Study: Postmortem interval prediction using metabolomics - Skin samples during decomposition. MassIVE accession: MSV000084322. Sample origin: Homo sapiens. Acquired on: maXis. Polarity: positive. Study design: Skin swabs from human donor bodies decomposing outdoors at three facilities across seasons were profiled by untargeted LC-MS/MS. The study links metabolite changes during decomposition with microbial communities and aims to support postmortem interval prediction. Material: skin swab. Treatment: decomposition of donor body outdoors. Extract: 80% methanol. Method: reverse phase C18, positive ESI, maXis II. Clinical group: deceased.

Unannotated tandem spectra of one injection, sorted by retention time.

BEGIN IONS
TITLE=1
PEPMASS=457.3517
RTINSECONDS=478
269.2485 100
229.1377 98
323.2830 29
439.3433 21
230.1463 20
437.3559 18
455.3503 16
95.0774 12
270.2446 12
234.2207 11
229.1025 10
168.1175 10
183.1635 10
211.1131 10
END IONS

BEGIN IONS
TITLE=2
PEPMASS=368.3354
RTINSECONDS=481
368.3378 100
366.1357 71
159.1162 50
145.1041 31
199.1524 22
133.0888 20
161.1323 19
219.2144 19
213.1628 18
131.0875 18
173.1318 17
199.1255 17
193.1959 17
119.0840 16
END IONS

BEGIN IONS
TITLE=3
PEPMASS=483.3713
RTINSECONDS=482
295.2610 100
229.1413 96
465.3448 45
466.3568 18
481.3761 15
230.1497 11
247.1461 11
296.2557 10
296.2772 9
465.2915 9
189.1214 8
229.0832 7
297.2594 7
97.1016 7
END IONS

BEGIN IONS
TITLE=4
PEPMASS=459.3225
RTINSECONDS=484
459.3218 100
457.3204 10
456.3388 4
297.2726 3
303.2372 3
187.1467 3
229.1406 3
275.1868 3
269.2158 3
429.2701 3
153.1001 3
239.1376 2
293.2876 2
283.2487 2
END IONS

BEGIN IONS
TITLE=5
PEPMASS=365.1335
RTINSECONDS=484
365.1311 100
363.2817 29
159.0936 4
363.1663 4
191.1817 4
241.1994 4
167.1774 3
95.0840 3
81.0665 3
111.1215 3
222.1917 3
124.0938 3
149.1282 3
249.1145 3
END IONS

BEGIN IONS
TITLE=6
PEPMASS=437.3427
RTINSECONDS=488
437.3392 100
435.2848 30
227.0806 18
419.3731 17
182.1523 14
333.3339 12
435.2514 12
418.2660 12
326.2019 12
400.3274 11
141.1077 11
190.1681 10
225.1623 10
158.1313 10
END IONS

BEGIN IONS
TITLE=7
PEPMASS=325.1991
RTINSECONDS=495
155.0692 100
154.9678 86
307.2391 83
203.1502 82
323.2922 72
265.2152 56
293.2601 56
137.1305 52
323.1930 47
273.2279 42
310.1985 37
323.2399 25
289.7534 24
END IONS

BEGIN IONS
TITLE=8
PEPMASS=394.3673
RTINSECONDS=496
394.3731 100
130.1189 40
295.2277 18
175.1486 13
131.1235 12
125.0586 11
377.2735 11
199.1078 10
265.2420 10
223.2035 10
177.1691 9
151.1523 8
360.3214 7
377.3362 7
END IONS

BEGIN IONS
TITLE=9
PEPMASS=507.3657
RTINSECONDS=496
323.2929 100
213.1499 76
505.3232 69
235.1297 67
253.1751 63
354.2293 57
295.2635 56
194.1497 54
107.0864 54
505.3815 53
214.1911 52
504.4007 49
207.1478 47
228.1676 46
END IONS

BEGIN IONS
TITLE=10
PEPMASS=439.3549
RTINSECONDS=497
439.3504 100
437.3160 9
287.2375 7
213.1464 6
301.2297 6
189.1552 5
193.1501 5
191.1411 5
302.1889 5
353.2553 5
187.1476 5
205.1604 5
377.3208 5
203.1765 4
END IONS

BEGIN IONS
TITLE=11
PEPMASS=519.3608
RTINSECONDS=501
519.3575 100
517.3378 27
227.1665 27
295.2457 19
177.0578 14
361.2675 14
517.3973 13
325.1877 12
251.0790 11
349.2402 11
183.0805 11
319.2278 11
265.1404 10
185.1356 10
END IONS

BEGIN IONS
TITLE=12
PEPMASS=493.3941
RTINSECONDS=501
235.1308 100
491.3003 99
213.1542 98
224.2013 96
242.2192 93
242.1947 84
179.1119 81
491.3631 79
189.1121 78
209.1195 78
155.1068 76
95.0876 72
215.1261 71
177.1226 70
END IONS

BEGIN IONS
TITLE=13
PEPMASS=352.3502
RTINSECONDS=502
352.3482 100
312.3249 21
265.2422 13
198.1857 13
311.2654 12
129.0960 11
291.1863 11
170.1588 11
282.2920 10
335.2923 10
95.0816 9
299.2490 9
231.1589 9
275.2102 9
END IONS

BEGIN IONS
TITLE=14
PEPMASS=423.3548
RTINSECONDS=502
180.9785 100
219.1803 95
219.1578 84
95.0873 74
309.2641 69
123.1185 68
194.1655 64
339.2646 62
254.2114 62
339.2355 62
205.2011 60
255.0189 58
259.2122 58
190.1507 56
END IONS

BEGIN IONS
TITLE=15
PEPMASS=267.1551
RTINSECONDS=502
267.1552 100
251.1828 28
209.0964 22
178.1268 20
249.1514 19
265.2436 19
197.0372 7
210.1224 7
END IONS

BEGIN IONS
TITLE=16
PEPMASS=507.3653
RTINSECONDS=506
507.3665 100
505.3973 26
229.1441 25
207.0987 17
223.1347 17
227.1292 16
493.3910 16
335.2523 16
351.2722 15
167.0185 14
180.1573 14
253.1738 14
431.3216 12
492.3750 12
END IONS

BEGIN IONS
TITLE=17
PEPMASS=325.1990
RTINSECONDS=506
325.1981 100
323.2838 19
323.1887 12
265.2497 9
98.1069 8
191.1842 8
163.1159 8
237.2363 7
147.1101 7
166.1247 6
249.1163 6
256.2435 6
323.3329 5
215.1505 4
END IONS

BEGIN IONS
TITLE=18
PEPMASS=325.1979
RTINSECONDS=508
325.1954 100
323.2878 14
261.2227 8
256.2693 7
307.2341 6
269.1363 5
123.0654 5
322.2299 5
293.2114 4
267.1338 4
187.8918 3
END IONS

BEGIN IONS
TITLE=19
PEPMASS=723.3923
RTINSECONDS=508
723.3928 100
667.3176 11
721.4219 9
408.3127 8
611.2767 8
255.2114 7
465.2193 7
555.1971 7
227.1365 6
721.3912 6
157.0835 6
277.2234 5
479.3293 5
333.2229 5
END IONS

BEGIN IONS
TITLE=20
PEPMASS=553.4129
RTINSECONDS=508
323.2873 100
271.1512 63
210.1503 38
324.2919 36
253.1425 30
296.2323 30
551.4130 29
337.3266 27
167.1092 26
414.2783 24
293.1736 22
151.1491 22
81.0347 20
163.1481 20
END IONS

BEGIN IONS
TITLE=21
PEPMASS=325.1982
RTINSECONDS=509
325.2006 100
323.3115 25
289.1795 7
95.0884 7
195.0972 7
265.1698 7
195.1255 6
247.2439 5
209.1476 5
149.0976 5
166.1159 4
281.2395 4
207.0841 4
109.0934 4
END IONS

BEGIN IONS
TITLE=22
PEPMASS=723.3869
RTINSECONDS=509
723.3908 100
667.3339 13
667.2988 8
721.4203 8
555.2001 8
611.2259 5
611.2835 5
421.2148 4
668.3214 4
521.2500 4
445.2597 4
522.2685 4
299.1325 4
221.1174 3
END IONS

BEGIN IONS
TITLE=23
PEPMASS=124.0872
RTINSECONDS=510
124.0866 100
105.0324 3
END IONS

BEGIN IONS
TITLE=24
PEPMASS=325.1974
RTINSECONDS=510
325.1935 100
85.1044 22
97.1026 15
149.1345 12
323.2043 10
239.1282 10
249.1453 9
273.1873 9
290.2290 9
233.1886 8
323.2953 8
270.1187 7
290.7299 4
END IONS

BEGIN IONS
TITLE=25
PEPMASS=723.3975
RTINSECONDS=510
723.3870 100
667.3112 13
251.1583 11
721.4929 11
668.3284 10
195.0987 8
278.2260 8
352.3385 8
421.2364 8
193.1189 7
721.5691 7
251.1213 7
720.5048 7
257.2031 7
END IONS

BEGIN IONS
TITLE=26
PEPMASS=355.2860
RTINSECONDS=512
355.2853 100
143.0862 27
279.2063 24
129.0975 20
203.1780 20
217.1671 18
181.1105 17
160.1171 16
228.1571 16
353.2460 11
317.3537 11
317.3817 5
END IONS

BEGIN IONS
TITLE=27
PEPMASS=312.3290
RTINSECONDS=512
293.1932 100
254.1372 56
155.1167 53
140.1137 50
310.3054 45
177.1358 44
292.3065 44
156.1070 42
97.1013 40
233.1550 37
275.2375 37
280.7725 35
295.2254 35
195.1381 34
END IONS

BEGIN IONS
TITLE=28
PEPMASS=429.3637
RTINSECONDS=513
429.3680 100
411.3683 10
393.3537 7
411.3247 6
123.1151 5
156.1384 5
135.1108 5
125.0623 5
427.2784 5
201.1556 5
412.2925 4
111.0747 4
174.1161 4
185.1387 4
END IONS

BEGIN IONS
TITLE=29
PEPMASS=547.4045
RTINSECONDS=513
545.3801 100
293.2194 68
323.2965 51
234.1729 48
211.2121 45
265.1662 42
120.0395 39
283.2425 35
205.1943 34
337.1128 34
265.0564 33
111.0834 32
281.1765 32
221.0998 31
END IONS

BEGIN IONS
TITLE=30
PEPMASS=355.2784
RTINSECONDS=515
213.1561 100
279.1996 89
225.1966 81
125.1336 74
95.0813 73
223.1762 73
261.2232 71
97.1046 70
353.2678 70
299.2301 68
229.1302 66
251.0667 66
231.1606 59
185.1367 56
END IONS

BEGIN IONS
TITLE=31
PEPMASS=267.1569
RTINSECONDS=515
267.1530 100
251.2006 17
249.1557 10
210.1263 9
208.1325 9
209.1321 9
249.1265 8
250.2166 4
187.9289 4
END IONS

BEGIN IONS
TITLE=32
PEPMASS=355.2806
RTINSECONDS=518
355.2830 100
277.2362 17
353.3083 16
195.1464 15
109.0953 14
121.0957 14
274.2343 13
230.1429 10
240.1784 10
251.2311 10
209.1159 10
279.2309 8
END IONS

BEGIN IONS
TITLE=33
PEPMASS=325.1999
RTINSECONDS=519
325.1960 100
323.2872 15
323.1701 8
163.1509 7
123.1207 6
212.2108 5
249.1752 5
111.1061 5
281.2013 4
157.1095 4
249.1437 4
307.2266 3
211.0795 3
190.9314 2
END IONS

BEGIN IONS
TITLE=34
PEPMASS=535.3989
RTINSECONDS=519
277.1837 100
323.2899 49
533.3605 31
253.1748 28
367.2428 28
123.0816 27
291.1907 23
263.1596 23
264.1708 22
375.2778 21
165.1315 17
241.1577 17
269.2523 17
125.1330 17
END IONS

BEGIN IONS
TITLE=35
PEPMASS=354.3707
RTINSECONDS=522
354.3687 100
284.2917 10
352.3516 7
169.1210 5
352.3317 5
181.1569 5
284.2424 4
207.1296 4
279.2370 4
127.0985 4
143.1087 4
285.3167 4
165.0908 4
302.3063 3
END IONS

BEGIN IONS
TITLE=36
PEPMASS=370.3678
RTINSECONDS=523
215.0959 100
353.3576 100
125.0798 86
368.1385 78
214.1463 72
200.1522 71
175.0921 69
321.2856 66
173.1210 57
231.1563 55
321.2172 54
279.2628 49
121.0659 48
256.2103 43
END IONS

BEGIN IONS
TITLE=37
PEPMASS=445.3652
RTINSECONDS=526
445.3590 100
139.0763 57
427.3522 50
235.1355 44
290.2895 43
443.3288 41
308.3063 40
175.1480 40
291.1324 38
307.2932 35
193.0978 31
327.2658 31
389.2754 31
97.1014 30
END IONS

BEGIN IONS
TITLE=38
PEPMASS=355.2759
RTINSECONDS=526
355.2740 100
101.0457 21
217.1444 19
353.3296 17
173.1181 15
201.1505 14
353.2585 12
319.2148 11
99.0756 11
222.0485 11
245.2195 11
265.2511 11
243.2024 9
339.2900 9
END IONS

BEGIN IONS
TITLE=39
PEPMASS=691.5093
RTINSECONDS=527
691.5042 100
689.4872 67
117.0893 26
689.4412 26
350.2023 22
603.4319 22
183.1297 18
277.1376 17
340.2498 16
433.3129 16
297.1374 15
175.1333 15
210.1368 14
504.4381 14
END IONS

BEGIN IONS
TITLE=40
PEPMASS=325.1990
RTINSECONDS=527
325.1975 100
167.1071 9
93.0599 8
296.3052 7
95.0662 7
195.1375 7
139.1112 7
249.1702 7
224.2263 6
163.1544 6
177.1549 6
156.9884 6
211.1355 6
296.3472 6
END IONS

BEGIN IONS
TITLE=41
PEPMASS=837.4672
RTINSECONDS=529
835.4637 100
339.3086 98
835.4800 93
835.5816 74
309.2858 62
834.5542 60
535.2378 58
117.0943 58
434.2212 56
669.2869 50
335.2552 50
95.0768 49
296.2269 48
228.9048 45
END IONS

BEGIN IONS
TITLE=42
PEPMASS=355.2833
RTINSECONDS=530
335.3201 100
207.1047 96
255.2607 73
297.1957 32
END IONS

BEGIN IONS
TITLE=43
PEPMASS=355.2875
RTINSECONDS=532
353.2678 100
217.9004 74
335.2575 63
337.2847 63
310.3214 56
353.2344 56
222.0332 44
279.2218 43
338.2743 29
201.9158 26
353.3211 18
337.9977 16
END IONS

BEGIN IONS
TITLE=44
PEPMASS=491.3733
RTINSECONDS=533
491.3686 100
213.1494 39
345.2812 30
359.2956 25
169.1909 22
139.0797 18
346.2750 18
111.1137 18
181.0941 17
267.1424 16
321.1672 14
189.0998 14
222.1361 14
267.1604 14
END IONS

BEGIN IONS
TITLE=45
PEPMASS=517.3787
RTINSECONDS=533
517.3836 100
237.1414 4
515.3806 4
185.1545 3
213.1302 3
420.3690 3
213.1556 3
324.2824 2
126.0532 2
219.0960 2
227.1476 2
250.1653 2
473.0675 2
139.0720 2
END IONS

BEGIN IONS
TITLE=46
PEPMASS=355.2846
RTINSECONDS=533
169.1364 100
228.1924 94
137.1003 78
279.2163 72
353.2262 69
185.1531 66
222.1033 65
338.2130 52
351.2373 40
97.9800 29
END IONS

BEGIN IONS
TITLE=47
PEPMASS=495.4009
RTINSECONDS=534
213.1478 100
323.2924 45
324.3002 20
214.1490 19
493.3815 19
323.2335 13
239.1651 11
297.2521 10
297.2708 10
241.2184 9
231.1655 9
321.2719 8
324.2611 8
163.1103 8
END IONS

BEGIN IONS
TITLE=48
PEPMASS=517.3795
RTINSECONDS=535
517.3853 100
238.1836 10
317.2084 9
124.0814 8
345.9762 8
164.1423 8
107.0878 7
263.1437 6
477.3215 6
402.3937 5
233.1576 5
215.1533 4
235.1260 4
298.2708 4
END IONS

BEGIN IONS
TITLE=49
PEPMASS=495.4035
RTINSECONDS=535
213.1484 100
493.3832 47
323.2954 45
325.3083 35
323.2510 21
324.2617 18
263.2337 16
475.3849 16
264.2397 15
213.1220 14
265.2481 14
239.1578 13
324.2991 13
331.2643 13
END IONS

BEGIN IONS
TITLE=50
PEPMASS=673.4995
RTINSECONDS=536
673.5046 100
671.4993 25
671.4315 19
375.2625 13
299.1504 11
275.2023 11
277.1854 10
653.4557 10
262.1212 10
391.2249 10
333.1944 9
253.1894 9
670.4876 9
372.3354 9
END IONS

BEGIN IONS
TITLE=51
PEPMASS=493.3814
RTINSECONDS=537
493.3855 100
323.2965 64
213.1483 45
321.2849 38
351.2970 31
491.3415 28
214.1630 27
213.1243 24
81.0709 23
491.2887 22
477.3493 21
342.2980 21
475.3658 19
192.1694 18
END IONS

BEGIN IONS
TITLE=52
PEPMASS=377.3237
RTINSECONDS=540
149.0616 100
297.2588 72
111.1221 58
195.1265 57
125.0927 53
175.1587 52
237.1731 44
237.1491 42
251.1827 38
269.1987 38
214.1672 38
150.0642 35
359.2405 33
359.3452 26
END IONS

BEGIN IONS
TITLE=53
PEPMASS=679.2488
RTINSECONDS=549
365.1306 100
366.1387 42
337.0956 37
367.1562 18
337.0510 17
124.0853 16
675.5255 14
338.1021 13
493.4068 12
165.0884 12
159.1196 12
424.2841 12
676.5024 12
677.5332 12
END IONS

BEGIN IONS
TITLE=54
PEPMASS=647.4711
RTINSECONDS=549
337.0977 100
647.4750 51
337.2818 34
629.4712 33
219.2163 26
275.1927 22
345.2706 22
209.1540 21
213.1308 21
631.3872 21
333.2258 20
455.3615 20
645.4163 20
386.2549 19
END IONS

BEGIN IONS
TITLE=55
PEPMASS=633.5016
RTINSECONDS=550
633.5085 100
615.4746 98
323.2837 85
615.5100 73
351.2534 72
339.2950 62
337.2695 52
189.1108 49
631.4964 45
275.2138 44
616.4809 37
277.2143 36
493.4039 35
333.2398 33
END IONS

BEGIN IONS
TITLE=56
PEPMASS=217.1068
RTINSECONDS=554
217.1092 100
162.0900 14
END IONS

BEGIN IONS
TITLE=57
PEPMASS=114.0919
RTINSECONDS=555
114.0936 100
114.0686 15
114.1613 3
END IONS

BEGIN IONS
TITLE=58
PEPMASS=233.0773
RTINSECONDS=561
233.0807 100
111.0240 16
127.1451 3
END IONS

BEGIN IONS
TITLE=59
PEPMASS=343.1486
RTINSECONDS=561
163.0788 100
105.0335 26
187.0962 16
164.0648 11
77.0517 11
162.9697 9
265.2360 8
109.1043 8
92.0608 8
163.1687 5
163.9741 2
END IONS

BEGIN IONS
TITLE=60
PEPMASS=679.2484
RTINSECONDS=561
365.1353 100
337.0855 29
337.1057 28
366.1493 28
677.5202 17
676.4913 14
433.2848 9
338.1079 8
179.0812 6
286.2453 6
366.1050 6
659.4854 6
109.1054 6
323.2050 6
END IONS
